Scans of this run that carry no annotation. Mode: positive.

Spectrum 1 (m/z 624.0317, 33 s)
MZ:
269.9385; 274.9326; 289.9415; 291.9399; 331.9523; 333.9463; 351.9597; 353.9539; 393.9698; 413.9739; 415.9698; 455.9852; 457.9796; 475.9929; 477.9880; 540.0042; 541.0094; 558.0137; 622.0284; 624.0317
height:
1; 1; 1; 1; 2; 1; 2; 1; 5; 4; 3; 3; 2; 5; 6; 16; 2; 5; 100; 3

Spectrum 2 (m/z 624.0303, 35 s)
MZ:
287.9482; 289.9421; 309.9508; 329.9568; 331.9531; 351.9587; 373.9625; 393.9709; 395.9643; 413.9744; 415.9719; 455.9836; 457.9820; 475.9930; 477.9914; 478.9885; 540.0044; 541.0069; 558.0143; 622.0288; 624.0303
height:
1; 1; 1; 1; 2; 2; 1; 4; 1; 3; 3; 3; 1; 4; 6; 1; 15; 2; 5; 100; 2

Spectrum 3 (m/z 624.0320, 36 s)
MZ:
269.9382; 289.9433; 329.9569; 331.9512; 351.9585; 393.9700; 413.9763; 415.9709; 455.9853; 457.9787; 475.9910; 477.9875; 540.0045; 541.0063; 558.0146; 622.0283; 624.0306
height:
1; 2; 1; 3; 2; 3; 2; 2; 3; 1; 3; 5; 15; 2; 5; 100; 2

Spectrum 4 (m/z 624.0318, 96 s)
MZ:
269.9366; 289.9445; 291.9366; 331.9540; 351.9575; 393.9713; 395.9682; 413.9756; 415.9724; 455.9878; 457.9791; 475.9919; 477.9875; 540.0058; 541.0064; 558.0162; 622.0289; 624.0327
height:
1; 2; 1; 3; 2; 4; 1; 2; 3; 3; 1; 4; 5; 13; 2; 5; 100; 2

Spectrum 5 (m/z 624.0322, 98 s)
MZ:
269.9376; 289.9434; 331.9543; 351.9600; 353.9534; 393.9692; 413.9752; 415.9722; 455.9860; 475.9922; 477.9884; 478.9868; 540.0049; 541.0071; 558.0172; 622.0291; 624.0334
height:
1; 1; 3; 3; 1; 4; 3; 2; 2; 5; 8; 1; 15; 2; 5; 100; 2

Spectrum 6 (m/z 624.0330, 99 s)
MZ:
125.9915; 269.9363; 289.9432; 329.9585; 331.9535; 351.9584; 353.9514; 373.9616; 393.9715; 413.9771; 415.9706; 455.9869; 475.9948; 477.9883; 540.0051; 541.0078; 558.0142; 622.0291; 624.0308
height:
1; 1; 1; 1; 2; 1; 1; 2; 4; 2; 2; 3; 4; 6; 14; 2; 5; 100; 3

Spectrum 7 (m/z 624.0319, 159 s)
MZ:
269.9375; 289.9443; 290.9286; 331.9520; 351.9604; 393.9710; 395.9654; 413.9763; 415.9706; 455.9861; 475.9912; 477.9879; 540.0045; 541.0063; 558.0137; 622.0292; 624.0300
height:
1; 1; 1; 2; 2; 4; 1; 3; 2; 4; 4; 6; 17; 1; 5; 100; 2

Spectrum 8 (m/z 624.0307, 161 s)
MZ:
125.9923; 289.9427; 331.9534; 351.9596; 393.9704; 413.9784; 415.9703; 455.9858; 457.9826; 475.9928; 477.9901; 540.0053; 541.0060; 558.0151; 622.0293; 624.0345
height:
1; 2; 2; 2; 4; 3; 3; 4; 1; 3; 5; 16; 2; 4; 100; 2

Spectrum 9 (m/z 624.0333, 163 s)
MZ:
269.9367; 289.9435; 290.9282; 331.9533; 351.9580; 353.9560; 393.9689; 413.9757; 415.9718; 455.9861; 457.9810; 475.9916; 477.9882; 540.0048; 541.0068; 558.0150; 622.0291; 624.0318
height:
1; 2; 1; 2; 2; 1; 4; 3; 2; 3; 1; 4; 6; 15; 2; 4; 100; 3

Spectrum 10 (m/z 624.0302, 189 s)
MZ:
125.9925; 289.9437; 290.9293; 331.9535; 351.9583; 353.9534; 393.9696; 413.9764; 415.9704; 455.9860; 457.9837; 475.9939; 477.9884; 478.9862; 540.0046; 541.0070; 558.0146; 622.0283; 624.0319
height:
1; 2; 1; 2; 2; 1; 3; 2; 3; 3; 1; 4; 7; 1; 15; 2; 6; 100; 2

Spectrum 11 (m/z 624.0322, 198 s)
MZ:
269.9365; 289.9425; 290.9255; 331.9539; 393.9696; 413.9766; 415.9724; 455.9877; 457.9824; 475.9928; 477.9874; 478.9884; 540.0049; 541.0087; 558.0139; 622.0292; 624.0310
height:
1; 1; 1; 2; 4; 2; 2; 3; 1; 4; 7; 1; 15; 2; 4; 100; 2

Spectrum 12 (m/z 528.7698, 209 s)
MZ:
97.0291; 109.0636; 115.0396; 135.1178; 145.0500; 147.1171; 161.1335; 163.0607; 255.2093; 256.2183; 273.2242; 416.3522; 417.3548; 457.2025; 457.7065; 462.7452; 463.2527; 479.1353; 519.7670; 520.2671; 520.7652; 528.7703
height:
2; 2; 2; 2; 4; 3; 3; 5; 2; 2; 2; 9; 5; 9; 4; 4; 3; 2; 9; 9; 3; 100

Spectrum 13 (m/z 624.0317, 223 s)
MZ:
269.9375; 289.9450; 291.9403; 311.9465; 331.9524; 351.9576; 373.9611; 393.9703; 413.9742; 415.9699; 455.9856; 457.9780; 475.9924; 477.9888; 478.9855; 540.0056; 541.0088; 558.0136; 622.0284; 624.0327
height:
1; 1; 1; 1; 2; 2; 1; 4; 3; 2; 4; 1; 4; 5; 1; 16; 2; 5; 100; 3

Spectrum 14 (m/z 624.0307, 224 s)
MZ:
289.9440; 331.9546; 351.9607; 353.9550; 373.9639; 393.9704; 413.9738; 415.9726; 455.9857; 457.9826; 475.9937; 477.9886; 478.9821; 540.0052; 541.0045; 558.0155; 622.0288; 624.0308
height:
2; 2; 2; 1; 1; 4; 3; 2; 2; 1; 4; 6; 1; 17; 1; 5; 100; 2

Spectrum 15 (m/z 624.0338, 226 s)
MZ:
269.9353; 289.9452; 331.9521; 351.9604; 353.9532; 393.9700; 395.9684; 413.9752; 415.9723; 455.9858; 475.9929; 477.9890; 540.0046; 541.0067; 558.0154; 622.0289; 624.0319
height:
1; 2; 2; 2; 1; 4; 1; 2; 2; 3; 4; 5; 15; 2; 5; 100; 2

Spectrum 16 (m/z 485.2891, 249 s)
MZ:
185.1367; 199.1513; 229.1593; 319.2420; 337.2512; 338.2556; 412.2829; 413.2819; 430.2933; 431.3021; 448.3152; 470.2840
height:
15; 11; 16; 20; 59; 18; 100; 48; 29; 11; 11; 14

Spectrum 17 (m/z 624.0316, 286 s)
MZ:
125.9919; 289.9428; 291.9364; 331.9536; 351.9602; 373.9604; 393.9691; 413.9751; 415.9730; 455.9860; 457.9807; 475.9920; 477.9883; 540.0054; 541.0074; 558.0149; 622.0289; 624.0320
height:
1; 1; 1; 2; 2; 1; 4; 3; 2; 3; 1; 3; 6; 14; 2; 4; 100; 3

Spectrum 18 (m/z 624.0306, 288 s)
MZ:
248.9171; 331.9535; 351.9600; 393.9686; 413.9766; 415.9708; 455.9870; 475.9919; 477.9881; 540.0053; 541.0057; 558.0144; 622.0279; 624.0333
height:
1; 2; 1; 3; 2; 2; 2; 3; 4; 13; 1; 4; 100; 3

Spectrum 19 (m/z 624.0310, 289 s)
MZ:
269.9362; 289.9439; 331.9528; 351.9606; 353.9511; 393.9710; 413.9755; 415.9702; 455.9861; 475.9918; 477.9883; 540.0049; 541.0059; 558.0156; 622.0285; 624.0335
height:
1; 1; 1; 1; 1; 4; 2; 2; 3; 4; 6; 14; 2; 5; 100; 2

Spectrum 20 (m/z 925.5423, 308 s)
MZ:
437.1912; 438.1953; 439.1892; 565.9517; 677.9719; 789.9885; 922.0090; 923.0118; 924.0112
height:
100; 34; 9; 6; 8; 11; 39; 10; 6

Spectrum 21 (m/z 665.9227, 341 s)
MZ:
102.0678; 133.0864; 144.0756; 155.1000; 166.0881; 173.0978; 175.1003; 177.1119; 188.1019; 191.1076; 217.1577; 221.1372; 243.1207; 347.1685; 349.1873; 437.2365; 479.2483; 481.2597; 525.2827; 569.3130; 570.3120; 609.3655; 613.3388; 657.3591
height:
36; 84; 100; 32; 59; 35; 32; 100; 33; 38; 60; 49; 38; 30; 34; 40; 38; 28; 44; 60; 45; 52; 41; 61

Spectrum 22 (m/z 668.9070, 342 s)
MZ:
102.0690; 133.0855; 144.0765; 171.0675; 177.1124; 178.1158; 188.0643; 199.0912; 215.0871; 217.1584; 221.1379; 243.1180; 257.1377; 287.1443; 331.1791; 375.1982; 479.2568; 525.2846; 569.3113; 613.3361; 614.3385; 657.3644; 668.9041
height:
7; 10; 18; 6; 26; 7; 9; 9; 8; 6; 8; 7; 6; 9; 9; 11; 8; 7; 10; 12; 7; 10; 100

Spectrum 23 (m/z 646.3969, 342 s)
MZ:
124.0807; 133.0867; 144.0808; 147.0820; 155.0677; 156.0780; 166.0906; 177.1163; 199.0931; 271.1535; 287.1453; 331.1724; 371.1523; 437.2308; 481.2620; 525.2842; 551.3081; 569.3105; 613.3340; 643.8840; 646.3885
height:
5; 18; 11; 9; 8; 5; 7; 9; 7; 9; 7; 5; 5; 13; 11; 9; 7; 19; 13; 6; 100

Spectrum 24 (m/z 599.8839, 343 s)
MZ:
133.0862; 144.0772; 166.0907; 177.1116; 217.1584; 221.1396; 393.2124; 437.2350; 481.2590; 525.2863; 569.3093
height:
100; 44; 51; 30; 31; 41; 58; 40; 33; 89; 52

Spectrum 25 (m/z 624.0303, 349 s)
MZ:
287.9469; 289.9427; 290.9282; 331.9518; 351.9588; 393.9707; 395.9672; 411.9782; 413.9761; 415.9712; 455.9859; 475.9927; 477.9883; 540.0049; 541.0070; 558.0152; 622.0291; 624.0328
height:
1; 1; 1; 2; 1; 3; 1; 1; 3; 3; 3; 4; 6; 12; 2; 4; 100; 3

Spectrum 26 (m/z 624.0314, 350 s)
MZ:
269.9375; 289.9441; 290.9267; 331.9531; 351.9581; 352.9483; 393.9701; 413.9762; 415.9716; 455.9868; 457.9833; 475.9940; 477.9888; 540.0056; 541.0075; 558.0152; 622.0292; 624.0296
height:
1; 2; 1; 3; 2; 1; 4; 3; 3; 3; 1; 3; 7; 14; 2; 4; 100; 2

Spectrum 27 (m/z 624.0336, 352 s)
MZ:
289.9412; 290.9285; 291.9401; 311.9456; 329.9569; 331.9536; 351.9597; 373.9637; 393.9700; 413.9716; 415.9717; 455.9879; 475.9933; 477.9875; 540.0058; 541.0065; 558.0169; 622.0287; 624.0302
height:
1; 1; 1; 1; 1; 3; 1; 1; 4; 3; 3; 3; 4; 5; 13; 2; 5; 100; 3

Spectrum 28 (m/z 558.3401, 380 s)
MZ:
121.0633; 133.0874; 147.0811; 148.0832; 166.0905; 177.1110; 191.1419; 276.1550; 477.2809; 555.8253; 556.3271; 558.3359
height:
6; 9; 4; 3; 4; 6; 5; 5; 3; 4; 3; 100

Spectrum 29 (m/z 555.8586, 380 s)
MZ:
121.0652; 133.0873; 135.0797; 144.0757; 165.0922; 166.0913; 177.1122; 188.1054; 191.1449; 217.1590; 221.1382; 235.1705; 306.2477; 553.3580
height:
60; 67; 45; 46; 41; 57; 100; 26; 52; 29; 26; 32; 25; 35

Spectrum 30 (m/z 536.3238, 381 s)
MZ:
121.0647; 133.0867; 144.0794; 149.1000; 165.0913; 166.0923; 177.1118; 188.1010; 191.1445; 204.1030; 209.1182; 232.1281; 235.1691; 331.1641; 477.2855; 501.2870; 521.3083; 525.2881; 533.3162; 533.8209; 536.3227
height:
6; 12; 9; 4; 3; 3; 4; 3; 8; 3; 5; 3; 4; 3; 3; 4; 3; 3; 4; 4; 100

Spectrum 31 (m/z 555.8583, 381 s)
MZ:
121.0665; 144.0775; 147.0784; 149.0971; 165.0918; 166.0912; 177.1134; 188.1035; 191.1429; 210.1152; 221.1349; 235.1660; 375.2058; 521.3040; 552.3497; 553.3618
height:
37; 25; 38; 23; 33; 42; 100; 34; 26; 38; 39; 36; 35; 24; 20; 23

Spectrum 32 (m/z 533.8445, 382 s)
MZ:
93.0698; 121.0664; 124.0842; 133.0854; 144.0767; 147.0829; 165.0909; 166.0899; 175.0959; 177.1130; 188.1035; 191.1425; 209.1155; 210.1152; 221.1367; 235.1691; 279.1982; 287.1508; 305.2488; 407.1983; 477.2812; 521.3040; 525.2846
height:
27; 50; 37; 100; 84; 27; 73; 52; 24; 76; 47; 67; 70; 29; 40; 34; 24; 26; 23; 30; 52; 35; 45

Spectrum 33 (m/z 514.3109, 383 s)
MZ:
102.0694; 121.0666; 133.0856; 135.0823; 144.0775; 146.0910; 147.0811; 166.0910; 177.1138; 188.1015; 191.1436; 199.0961; 209.1151; 217.1592; 221.1420; 226.1135; 235.1652; 243.1157; 293.1428; 375.1939; 407.2084; 433.2558; 477.2881; 479.7676; 481.2539; 511.8015; 512.3091; 514.3110
height:
3; 4; 4; 2; 4; 2; 3; 3; 2; 2; 3; 2; 2; 2; 3; 2; 4; 1; 2; 1; 2; 2; 4; 2; 2; 5; 2; 100

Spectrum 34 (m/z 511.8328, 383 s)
MZ:
121.0666; 122.0688; 133.0867; 134.0893; 144.0779; 147.0798; 163.1130; 165.0914; 166.0892; 177.1140; 188.1027; 191.1446; 204.1031; 209.1181; 217.1600; 221.1388; 232.1283; 235.1680; 261.2166; 305.2463; 309.1920; 433.2527; 479.2646; 495.2515
height:
100; 58; 98; 24; 87; 27; 24; 33; 77; 37; 47; 45; 24; 32; 30; 30; 27; 51; 28; 29; 26; 27; 33; 25

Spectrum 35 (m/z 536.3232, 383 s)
MZ:
121.0673; 133.0863; 165.0904; 166.0922; 235.1721; 306.2516; 511.3092; 521.3048; 536.3239
height:
6; 8; 7; 7; 6; 7; 6; 5; 100

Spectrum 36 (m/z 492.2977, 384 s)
MZ:
102.0721; 121.0649; 133.0858; 144.0768; 165.0891; 166.0895; 177.1115; 188.1073; 191.1406; 210.1148; 331.1698; 341.1959; 375.1960; 407.1969; 411.2235; 451.2273; 457.2567; 477.2820; 481.2666; 489.2905; 489.7889; 492.2989
height:
2; 5; 3; 4; 7; 2; 4; 2; 2; 2; 2; 2; 3; 3; 2; 2; 4; 3; 2; 5; 4; 100

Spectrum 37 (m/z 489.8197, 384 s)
MZ:
121.0650; 133.0860; 135.0829; 144.0784; 147.0809; 166.0905; 177.1147; 188.1015; 191.1445; 209.1182; 210.1165; 226.1157; 232.1346; 235.1717; 305.2503; 411.2299; 411.7274; 419.2165; 477.2819; 481.2638
height:
87; 31; 29; 100; 68; 81; 84; 73; 80; 44; 34; 60; 35; 39; 25; 25; 29; 27; 44; 36

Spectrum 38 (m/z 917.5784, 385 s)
MZ:
133.0878; 147.0812; 191.1463; 236.1754; 261.2184; 305.2452; 306.2445; 677.9869; 789.9829; 917.5803
height:
2; 2; 2; 1; 1; 1; 1; 1; 1; 100

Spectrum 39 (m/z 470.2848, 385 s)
MZ:
121.0645; 133.0873; 144.0773; 165.0920; 177.1140; 188.1029; 200.1033; 210.1145; 433.2490; 467.2766; 467.7739; 470.2851
height:
6; 4; 4; 3; 5; 4; 2; 3; 3; 4; 6; 100

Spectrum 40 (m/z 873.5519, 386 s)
MZ:
134.0917; 147.0804; 177.1111; 199.0948; 243.1168; 287.1481; 305.2482; 419.2181; 507.2768; 595.3284; 873.5540
height:
1; 1; 1; 1; 1; 1; 1; 1; 1; 1; 100

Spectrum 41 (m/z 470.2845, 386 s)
MZ:
121.0674; 135.0799; 144.0775; 177.1144; 467.2703; 470.2843
height:
6; 6; 4; 6; 6; 100

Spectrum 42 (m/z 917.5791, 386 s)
MZ:
199.0968; 463.2525; 677.9675; 917.5789
height:
2; 2; 2; 100

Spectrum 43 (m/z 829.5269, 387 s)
MZ:
133.0847; 165.0907; 177.1111; 192.1458; 199.0936; 214.1213; 271.1538; 287.1448; 305.2473; 315.1765; 479.2455; 567.2952; 829.5271
height:
1; 1; 1; 1; 1; 1; 1; 1; 1; 1; 1; 1; 100

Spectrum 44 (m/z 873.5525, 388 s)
MZ:
133.0881; 235.1685; 271.1532; 507.2767; 595.3256; 873.5531
height:
1; 2; 1; 1; 1; 100

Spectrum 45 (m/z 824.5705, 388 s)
MZ:
121.0668; 133.0862; 134.0886; 135.0817; 147.0819; 149.0959; 165.0913; 175.0970; 177.1122; 191.1067; 191.1444; 192.1461; 205.1572; 209.1193; 217.1568; 219.1726; 221.1379; 235.1702; 236.1721; 260.2034; 261.2200; 279.1940; 305.2472; 306.2487; 349.2748; 367.2510; 737.4696; 824.5667
height:
33; 98; 12; 32; 55; 23; 43; 25; 85; 11; 40; 14; 30; 19; 34; 34; 38; 100; 21; 11; 33; 21; 86; 23; 12; 11; 10; 26

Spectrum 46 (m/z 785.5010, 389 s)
MZ:
200.0992; 235.1711; 259.1160; 287.1486; 331.1697; 419.2234; 507.2766; 785.5006
height:
1; 1; 1; 1; 1; 1; 1; 100

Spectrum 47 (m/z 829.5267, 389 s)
MZ:
147.0818; 214.1171; 235.1676; 287.1480; 375.1981; 391.1939; 551.2943; 829.5284
height:
1; 1; 1; 1; 1; 1; 1; 100

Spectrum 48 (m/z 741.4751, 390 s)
MZ:
133.0856; 171.0657; 199.0927; 215.0872; 271.1535; 287.1464; 463.2505; 479.2412; 507.2705; 741.4750
height:
1; 1; 1; 1; 1; 1; 1; 1; 1; 100

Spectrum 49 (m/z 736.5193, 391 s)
MZ:
121.0652; 133.0870; 135.0816; 147.0797; 149.0970; 163.1120; 165.0914; 175.0966; 177.1124; 191.1439; 192.1459; 203.1425; 205.1592; 209.1166; 217.1579; 219.1234; 219.1742; 221.1382; 235.1696; 236.1711; 253.1434; 261.2213; 279.1954; 305.2471; 306.2504; 649.4135; 719.4944; 736.5167
height:
27; 91; 12; 43; 11; 23; 51; 9; 44; 55; 10; 10; 27; 23; 29; 10; 25; 20; 100; 14; 11; 24; 22; 64; 18; 23; 13; 21

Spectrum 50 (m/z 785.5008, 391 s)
MZ:
133.0841; 184.0741; 185.0786; 523.2682; 785.5010
height:
1; 2; 1; 1; 100

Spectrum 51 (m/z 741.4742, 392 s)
MZ:
479.2392; 741.4736
height:
1; 100

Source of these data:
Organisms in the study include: Blanks, Standards, Soil
Study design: Soil samples, solvent and system blanks, and retention time standard mixes supporting a 3D LC-MS imaging study of tomato and pepper plants. The runs are support data with no treatment comparison.
Material: soil
Project: 3D Nightshades Soils, Blanks, Standards
Keywords: Plants, Soil, Untargeted Metabolomics, Metabolomics
